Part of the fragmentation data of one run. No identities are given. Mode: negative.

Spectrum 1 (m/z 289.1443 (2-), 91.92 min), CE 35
137.023 100
219.146 28
271.183 19
261.237 17

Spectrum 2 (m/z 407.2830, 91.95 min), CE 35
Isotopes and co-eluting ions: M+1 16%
389.333 100
343.325 7

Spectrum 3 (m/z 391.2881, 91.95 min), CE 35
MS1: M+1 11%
345.262 100
373.317 69
327.291 21
374.309 13
337.320 10
347.282 10
375.329 7

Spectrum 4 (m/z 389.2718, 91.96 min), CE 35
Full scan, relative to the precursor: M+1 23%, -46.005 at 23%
371.353 100
373.363 16
372.367 14
343.169 4

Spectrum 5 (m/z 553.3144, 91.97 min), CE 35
534.942 100
507.159 36
535.640 36
493.490 34
517.066 34
511.585 30
383.423 30
480.092 24
505.497 23
468.312 21
376.207 21
538.402 20
495.189 20
405.426 18
275.159 17
221.971 16
517.685 16
467.461 16
389.381 15
187.084 14
537.408 13
424.142 11
281.339 9
439.362 9
437.318 8
271.109 8
240.824 8
451.213 8

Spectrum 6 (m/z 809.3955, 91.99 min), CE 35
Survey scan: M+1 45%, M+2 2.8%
765.457 100
763.457 77
790.696 47
791.630 40
731.379 36
762.609 35
721.191 35
681.397 33
663.092 25
309.173 21
687.797 20
678.450 19
570.165 16
755.599 16
453.219 15
473.364 15
713.311 14
747.502 12
291.068 12
695.585 10
445.342 10
719.033 10
587.589 9
662.329 9
549.388 8
677.545 8
371.420 8
603.292 7

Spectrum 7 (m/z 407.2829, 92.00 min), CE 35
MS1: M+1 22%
389.382 100
343.368 11

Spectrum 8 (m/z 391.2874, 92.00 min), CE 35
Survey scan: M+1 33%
345.239 100
373.319 65
337.214 15
374.360 12
375.383 9
347.333 8
372.269 6

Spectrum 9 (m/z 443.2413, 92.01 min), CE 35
353.236 100
399.425 85
396.927 59
337.266 46
335.232 34
339.163 29
369.397 27
425.332 23
409.362 17
407.416 16
375.116 15
237.291 15
380.278 14
312.748 14
381.285 13
241.170 11
437.219 11
196.995 11
293.927 11
426.224 8
382.230 8
373.718 7
156.952 6
217.180 6
357.207 6
416.318 5

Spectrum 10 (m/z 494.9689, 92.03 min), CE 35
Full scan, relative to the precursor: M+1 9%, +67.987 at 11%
431.058 100

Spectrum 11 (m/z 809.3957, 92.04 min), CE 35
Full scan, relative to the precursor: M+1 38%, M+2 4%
765.444 100
681.524 53
309.030 39
762.892 24
778.868 19
705.207 19
725.012 18
780.754 18
791.066 18
791.828 17
505.210 15
452.991 14
615.502 14
443.499 13
631.883 13
763.710 13
766.541 13
757.547 13
679.465 12
789.068 11
391.483 11
691.544 11
773.068 10
712.155 10
514.830 10
731.657 9
775.654 9
755.731 9

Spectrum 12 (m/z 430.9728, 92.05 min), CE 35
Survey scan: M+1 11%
169.030 100
281.077 82
387.420 16
413.302 14
230.915 12
282.163 12
414.259 10
169.958 8
269.258 8
400.350 6
219.117 6

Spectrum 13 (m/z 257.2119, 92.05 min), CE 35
239.211 100
211.212 81
213.214 33
229.189 31
172.897 17
194.995 13
171.128 12
237.299 11
169.209 11
221.179 10
128.885 9
241.164 9
242.010 8
239.902 7
134.838 7
98.914 6
179.215 5
225.232 5
129.970 4
159.177 4
180.805 4

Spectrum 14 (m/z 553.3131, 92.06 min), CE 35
535.284 100
509.415 89
485.097 44
507.786 41
339.294 32
516.730 32
519.717 22
480.511 22
457.293 22
296.089 20
295.153 19
505.929 18
391.435 17
536.280 17
466.202 16
467.369 14
464.062 14
465.365 14
459.191 13
493.537 12
538.716 10
435.273 9
235.261 8
399.039 8
497.868 8
517.381 7
478.504 7
358.898 5

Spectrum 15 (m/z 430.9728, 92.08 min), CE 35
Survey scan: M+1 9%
281.070 100
169.015 85
231.072 10
412.367 10
413.187 7
282.965 6
387.460 5
341.253 4

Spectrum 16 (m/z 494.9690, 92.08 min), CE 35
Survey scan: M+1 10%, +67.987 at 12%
431.042 100

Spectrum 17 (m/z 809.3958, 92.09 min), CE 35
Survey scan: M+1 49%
765.256 100
790.948 90
762.745 49
467.338 29
731.454 28
451.418 26
791.845 25
733.486 23
745.076 18
732.525 17
450.215 17
497.199 17
771.559 16
695.827 16
692.617 15
717.230 15
763.620 14
516.532 14
773.082 13
517.685 13
681.625 11
775.622 10
702.582 10
506.119 9
705.254 9
533.295 9
619.176 9
257.141 8

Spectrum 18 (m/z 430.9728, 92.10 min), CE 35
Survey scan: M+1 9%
168.898 100
281.082 56
387.293 30
395.372 30
270.086 26
269.278 24
413.149 23
282.180 22
257.319 19
412.354 13
231.244 13
369.325 12
169.873 10
385.021 10
414.131 9
417.283 8
415.197 8
347.201 7
288.772 7
302.942 7
339.318 7
359.930 7
385.778 6
267.313 6
209.142 6
403.385 5
320.680 5
152.937 4

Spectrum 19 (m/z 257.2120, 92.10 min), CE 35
213.081 100
239.141 92
211.212 40
173.074 28
126.985 16
229.067 15
141.939 14
146.135 10
183.897 9
185.152 9
241.160 9
221.082 9
134.972 8
197.186 7
189.009 6
195.056 6
114.070 5
93.120 4

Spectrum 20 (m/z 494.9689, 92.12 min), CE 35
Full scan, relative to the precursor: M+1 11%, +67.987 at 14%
431.061 100

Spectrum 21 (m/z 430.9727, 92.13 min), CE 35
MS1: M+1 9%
168.909 100
281.094 90
231.066 15
412.348 14
413.335 12
386.848 8
342.216 8
339.327 6
408.382 6
269.186 6
355.280 4

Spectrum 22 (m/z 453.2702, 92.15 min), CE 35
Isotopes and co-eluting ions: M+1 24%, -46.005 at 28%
408.453 100
436.313 7
435.651 4

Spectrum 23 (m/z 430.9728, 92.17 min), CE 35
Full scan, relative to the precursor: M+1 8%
168.957 100
281.049 88
412.466 23
411.160 9
230.983 8
340.409 6
269.175 6
342.304 5
413.316 5
414.078 5
341.364 4
384.954 4

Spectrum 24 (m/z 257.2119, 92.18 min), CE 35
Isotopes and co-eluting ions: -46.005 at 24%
239.118 100
213.098 37
229.278 23
237.039 14
177.077 14
221.254 13
173.072 12
185.145 12
179.187 11
137.047 10
82.992 8
165.966 7
240.971 5
197.196 4
168.811 4

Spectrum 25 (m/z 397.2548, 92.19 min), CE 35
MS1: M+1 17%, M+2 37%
379.061 100
343.347 97
353.295 90
380.045 53
245.143 28
312.971 25
351.092 16
335.374 16
150.939 15
194.948 8
369.368 7
173.221 7
233.135 7
375.326 7
292.932 6
328.300 6
309.210 6
295.072 6
339.404 5
251.058 5
391.374 5
160.807 4
211.253 4

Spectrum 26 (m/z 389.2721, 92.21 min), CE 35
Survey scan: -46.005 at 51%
371.310 100
373.387 12
372.311 11

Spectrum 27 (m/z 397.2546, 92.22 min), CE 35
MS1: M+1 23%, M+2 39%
343.342 100
379.046 75
352.922 49
325.319 25
353.658 21
379.870 21
267.223 20
377.162 17
251.789 9
311.370 9
361.334 9
278.088 9
275.148 8
195.011 8
265.154 7
330.998 6
349.415 6
226.153 5
297.342 5
292.847 5
153.016 5

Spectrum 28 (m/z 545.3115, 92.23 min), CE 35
471.361 100
453.362 65
385.458 20
465.285 6
527.353 5
174.910 5

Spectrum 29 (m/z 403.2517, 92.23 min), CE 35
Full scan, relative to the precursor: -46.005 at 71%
385.250 100
387.320 52
356.942 49
339.396 42
359.250 40
219.152 14
341.336 13
384.393 12
148.859 11
382.857 10
331.257 9
321.210 7
366.735 7
153.129 7
289.304 7
313.298 6
373.332 6
183.226 5
151.173 5

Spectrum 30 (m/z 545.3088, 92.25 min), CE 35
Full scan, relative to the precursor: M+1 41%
471.365 100
453.452 53
385.405 24
465.376 15
481.165 11

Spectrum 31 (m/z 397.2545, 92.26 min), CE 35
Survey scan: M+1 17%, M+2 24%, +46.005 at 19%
343.402 100
353.278 79
379.067 53
296.985 38
379.954 33
361.253 21
325.185 20
329.253 19
312.350 17
359.026 16
251.136 16
351.290 15
199.128 15
364.253 13
362.091 12
341.190 12
353.910 12
335.104 12
239.999 11
339.224 10
318.855 8
313.088 7
271.184 7
189.141 7
323.287 6
377.342 5
142.897 5
144.068 4

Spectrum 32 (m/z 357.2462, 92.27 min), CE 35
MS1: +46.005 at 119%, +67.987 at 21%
339.370 100
341.200 13
271.235 8
313.226 7
201.182 6
323.378 6
285.302 6
273.249 5
215.208 5
269.078 4
243.193 4

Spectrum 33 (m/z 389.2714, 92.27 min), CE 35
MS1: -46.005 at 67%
371.331 100
372.374 17
373.347 13

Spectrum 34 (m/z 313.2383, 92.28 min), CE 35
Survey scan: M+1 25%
295.100 100
253.178 51
269.230 22
241.177 11
249.202 8
270.145 7
267.270 6
271.173 6
293.239 5

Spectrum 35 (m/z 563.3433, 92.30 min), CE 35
269.037 100
431.169 23
517.225 22
281.339 9
270.182 7
310.920 6

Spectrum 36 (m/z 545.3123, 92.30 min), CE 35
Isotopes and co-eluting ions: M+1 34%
471.375 100
453.433 57
385.445 11
481.119 8
174.972 5

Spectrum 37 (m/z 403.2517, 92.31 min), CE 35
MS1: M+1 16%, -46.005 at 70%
385.270 100
387.427 99
339.324 27
357.210 22
359.414 12
254.900 11
307.292 9
380.061 8
315.158 7
235.261 7
229.028 7
148.923 6
327.228 6
368.306 6
373.374 6
382.876 6
317.215 5

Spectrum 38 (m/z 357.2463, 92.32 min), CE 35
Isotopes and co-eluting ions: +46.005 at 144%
339.271 100
341.239 15
285.233 8
313.249 7
273.131 7
323.254 7
299.332 6
243.149 6
187.106 5
257.217 5
254.997 4
185.194 4
297.248 4
201.092 4

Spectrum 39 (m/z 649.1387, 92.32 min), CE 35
605.238 100
631.311 70
602.794 20
613.382 19
593.683 18
560.625 14
372.902 14
589.279 12
441.503 11
505.729 10
630.438 10
496.141 10
616.962 9
439.205 8
620.675 8
398.066 8
575.287 7
428.001 7
569.833 6
460.341 6
495.333 6
614.117 6
521.600 5
315.113 5
520.780 5

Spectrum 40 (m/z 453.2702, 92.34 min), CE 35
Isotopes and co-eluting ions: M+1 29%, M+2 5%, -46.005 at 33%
407.420 100
435.055 7

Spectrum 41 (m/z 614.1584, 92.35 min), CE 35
595.379 100
598.058 40
596.446 40
581.077 36
341.147 36
567.082 33
568.876 33
231.224 23
494.318 22
541.506 22
473.943 21
578.437 17
453.425 15
567.796 14
547.749 14
582.570 13
487.144 12
527.373 12
277.168 12
405.424 11
570.411 11
462.446 9
466.246 9
364.079 9
557.362 9
545.470 9
577.492 9
337.176 8

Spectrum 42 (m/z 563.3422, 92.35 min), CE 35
269.170 100
431.219 26
517.222 11
311.119 10
281.256 6
270.091 4

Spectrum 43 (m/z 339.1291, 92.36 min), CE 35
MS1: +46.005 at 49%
207.180 100
321.375 89
183.124 18
285.232 11
295.268 10
323.360 8
160.943 8
184.178 6

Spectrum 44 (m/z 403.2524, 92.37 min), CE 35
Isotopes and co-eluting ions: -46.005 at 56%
387.431 100
385.397 97
359.363 62
357.004 35
384.409 30
339.222 28
367.242 22
303.040 20
357.839 19
149.010 18
383.056 10
369.278 10
317.230 10
345.318 8
244.866 7
205.003 7
335.244 7
347.369 6
397.209 6
374.947 5
180.957 5
285.356 5
123.033 4
307.319 4

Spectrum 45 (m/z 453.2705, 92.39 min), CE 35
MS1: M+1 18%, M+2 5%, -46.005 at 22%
407.392 100
435.144 5

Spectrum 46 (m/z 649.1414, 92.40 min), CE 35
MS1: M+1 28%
605.176 100
630.931 52
503.354 28
603.257 25
493.748 24
612.467 19
238.997 18
547.023 18
474.480 14
410.044 14
298.959 10
343.987 10
631.597 9
593.663 9
634.977 8
502.448 8
560.581 7
448.539 6
446.887 6
507.038 6
212.945 6
197.153 5
317.178 5
470.053 5
573.320 5
617.656 5
422.108 5
584.933 5

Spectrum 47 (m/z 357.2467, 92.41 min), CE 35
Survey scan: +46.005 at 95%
339.300 100
341.298 16
271.175 9
323.348 9
285.168 6
243.168 4

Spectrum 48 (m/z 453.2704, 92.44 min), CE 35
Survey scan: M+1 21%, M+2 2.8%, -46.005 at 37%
407.346 100
435.156 6

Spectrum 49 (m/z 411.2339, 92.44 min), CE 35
393.435 100
367.275 91
395.248 69
392.751 46
365.240 44
373.681 40
369.386 36
248.225 23
390.693 20
387.806 19
343.318 16
344.074 15
291.326 15
305.064 14
396.312 14
378.985 11
229.071 10
257.125 10
173.978 10
321.400 10
381.383 10
237.108 8
383.332 8
309.215 8
233.057 7
394.104 6
241.089 6
368.672 6

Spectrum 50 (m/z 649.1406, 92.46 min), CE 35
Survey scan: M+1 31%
605.271 100
631.136 44
602.704 24
372.871 22
647.120 18
603.442 16
632.210 16
639.952 15
453.261 11
597.023 10
274.791 9
586.381 6
396.011 6
559.283 6
622.817 6
368.303 6
521.856 6
514.310 6
575.065 6
324.307 5
363.339 5
605.880 5
595.569 5
476.457 4
302.325 4
581.554 4

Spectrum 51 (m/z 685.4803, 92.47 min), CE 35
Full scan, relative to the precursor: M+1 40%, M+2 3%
279.255 100
255.294 36
423.339 12
501.231 5
443.310 5
625.463 4

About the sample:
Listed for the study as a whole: Petroselinum crispum, blank sample
Instrument: LTQ-FT (Thermo Fisher Scientific)
Run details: cultivar: Paramount; treatment: cultivation shelf grown, 15N labeled; tissue: root; organism: Petroselinum crispum
Project: LC-MS analysis of parsley
